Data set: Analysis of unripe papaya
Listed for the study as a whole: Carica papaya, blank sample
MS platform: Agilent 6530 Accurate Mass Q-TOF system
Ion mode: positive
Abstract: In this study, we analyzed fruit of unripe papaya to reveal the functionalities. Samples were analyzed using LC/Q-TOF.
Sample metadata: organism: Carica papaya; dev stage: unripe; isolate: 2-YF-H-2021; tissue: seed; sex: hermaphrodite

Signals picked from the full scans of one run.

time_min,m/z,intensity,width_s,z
13.66,169.049,1.3e3,4,-
13.67,146.059,1.6e3,8,-
13.68,189.072,2.5e3,8,-
13.68,159.089,1.3e3,4,-
13.70,151.948,1.7e3,33,-
13.73,434.235,2.0e3,10,-
13.76,149.042,1.3e3,3,-
13.78,223.987,1.5e3,9,-
13.81,419.244,1.2e3,9,-
13.82,182.975,1.3e3,10,-
13.83,129.020,1.2e3,9,-
13.83,158.001,2.0e3,60,-
13.84,274.199,1.7e3,4,-
13.84,198.937,1.2e3,7,-
13.86,274.202,1.5e3,2,-
13.87,419.250,1.8e3,2,-
13.87,140.952,1.4e3,14,-
13.87,223.990,1.3e3,4,-
13.91,223.987,1.6e3,6,-
13.91,182.974,1.4e3,4,-
13.92,130.966,1.3e3,3,-
13.94,135.100,1.5e3,16,-
13.95,143.001,2.6e3,66,-
13.95,153.947,1.2e3,3,-
13.96,149.952,2.8e3,49,-
13.96,419.248,1.4e3,2,-
13.99,223.989,1.2e3,3,-
13.99,185.066,1.2e3,19,-
14.01,218.100,1.4e3,8,-
14.02,130.964,1.3e3,15,-
14.05,182.971,1.2e3,3,-
14.07,158.004,1.3e3,3,-
14.07,223.986,1.5e3,6,-
14.10,419.247,3.2e3,7,-
14.11,152.038,1.4e3,12,-
14.11,182.974,1.2e3,8,-
14.12,140.954,1.4e3,6,-
14.13,135.101,1.8e3,14,-
14.16,122.963,2.1e3,86,-
14.18,140.957,1.2e3,5,-
